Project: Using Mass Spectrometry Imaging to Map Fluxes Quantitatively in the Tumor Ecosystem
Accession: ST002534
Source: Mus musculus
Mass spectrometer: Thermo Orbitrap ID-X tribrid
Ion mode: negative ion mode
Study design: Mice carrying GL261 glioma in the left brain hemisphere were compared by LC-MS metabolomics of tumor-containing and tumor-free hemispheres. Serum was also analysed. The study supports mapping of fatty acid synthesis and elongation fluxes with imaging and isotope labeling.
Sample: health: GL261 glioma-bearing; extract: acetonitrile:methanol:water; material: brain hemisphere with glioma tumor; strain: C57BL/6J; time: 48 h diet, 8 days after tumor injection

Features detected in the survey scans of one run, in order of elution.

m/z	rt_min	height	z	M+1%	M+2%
637.832	8.65	2.2e3	-	-	-
87.003	8.65	1.8e3	-	-	-
111.020	8.65	1.8e3	-	-	-
482.847	8.65	1.5e3	-	-	-
655.869	8.65	1.5e3	-	-	-
99.926	8.69	4.1e3	-	-	-
549.845	8.69	2.8e3	-	-	-
528.892	8.69	1.9e3	-	-	-
743.852	8.69	1.7e3	-	-	-
116.983	8.69	1.7e3	-	-	-
403.833	8.69	1.5e3	-	-	-
194.906	8.72	1.0e4	-	-	-
117.019	8.72	4.8e3	-	-	-
134.047	8.72	4.4e3	-	-	-
207.011	8.72	3.7e3	-	-	-
93.019	8.72	3.5e3	-	-	-
394.885	8.72	2.1e3	-	-	-
215.937	8.72	1.5e3	-	-	-
561.820	8.72	1.4e3	-	-	-
91.021	8.75	1.6e4	-	-	-
176.961	8.75	1.1e4	-	-	-
205.035	8.75	1.1e4	1	6	-
275.882	8.75	5.1e3	-	-	-
117.929	8.75	3.8e3	-	-	-
130.087	8.75	3.3e3	-	-	-
235.046	8.75	2.9e3	-	-	-
200.953	8.75	2.8e3	-	-	-
187.025	8.75	1.9e3	-	-	-
226.861	8.75	1.7e3	-	-	-
748.780	8.75	1.6e3	-	-	-
643.896	8.75	1.5e3	-	-	-
159.030	8.75	1.4e3	-	-	-
100.986	8.78	4.5e3	-	-	-
189.004	8.78	3.0e3	-	-	-
115.040	8.78	2.3e3	-	-	-
117.019	8.82	1.9e4	-	-	-
161.009	8.82	1.6e4	-	-	-
94.990	8.82	1.4e4	-	-	-
514.956	8.82	6.0e3	-	-	-
514.952	8.82	5.6e3	-	-	-
168.991	8.82	5.3e3	-	-	-
75.962	8.82	4.8e3	-	-	-
156.895	8.82	2.6e3	-	-	-
131.035	8.82	2.2e3	-	-	-
111.020	8.82	1.8e3	-	-	-
434.835	8.82	1.7e3	-	-	-
527.885	8.82	1.4e3	-	-	-
93.001	8.85	2.9e4	-	-	-
251.041	8.85	1.5e4	1	5	-
95.980	8.85	8.0e3	-	-	-
88.040	8.85	6.8e3	-	-	-
92.022	8.85	6.7e3	-	-	-
162.893	8.85	3.4e3	-	-	-
121.029	8.85	3.0e3	-	-	-
130.087	8.85	3.0e3	-	-	-
570.851	8.85	2.9e3	-	-	-
159.894	8.85	2.8e3	-	-	-
74.025	8.85	2.6e3	-	-	-
374.880	8.85	1.9e3	-	-	-
158.893	8.85	1.6e3	-	-	-
96.960	8.88	1.0e4	-	-	-
207.051	8.88	9.3e3	-	-	-
96.978	8.88	5.5e3	-	-	-
85.030	8.88	4.9e3	-	-	-
173.494	8.88	4.9e3	-	-	-
123.902	8.88	4.5e3	-	-	-
75.009	8.88	4.0e3	-	-	-
160.893	8.88	2.8e3	-	-	-
414.858	8.88	2.8e3	-	-	-
724.824	8.88	2.4e3	-	-	-
93.009	8.88	2.3e3	-	-	-
164.896	8.88	1.6e3	-	-	-
161.894	8.88	1.5e3	-	-	-
194.906	8.91	1.3e4	-	-	-
91.040	8.91	3.1e3	-	-	-
172.958	8.91	2.5e3	-	-	-
144.975	8.91	2.4e3	-	-	-
116.959	8.91	1.5e3	-	-	-
544.960	8.91	1.4e3	-	-	-
369.000	8.94	1.9e4	1	7	-
166.975	8.94	9.6e3	-	-	-
99.020	8.94	3.3e3	-	-	-
77.970	8.94	1.8e3	-	-	-
813.999	8.94	1.6e3	-	-	-
149.047	8.94	1.4e3	-	-	-
440.917	8.98	1.8e4	1	4	-
638.034	8.98	1.4e4	1	22	-
140.983	8.98	8.3e3	-	-	-
75.962	8.98	3.7e3	-	-	-
183.996	8.98	3.6e3	-	-	-
208.535	8.98	3.3e3	-	-	-
324.919	8.98	3.0e3	-	-	-
544.966	8.98	2.7e3	-	-	-
203.020	8.98	2.7e3	-	-	-
80.965	8.98	2.5e3	-	-	-
184.986	8.98	2.2e3	-	-	-
142.051	8.98	1.9e3	-	-	-
484.050	8.98	1.8e3	-	-	-
382.100	8.98	1.8e3	-	-	-
194.906	9.01	1.4e4	-	-	-
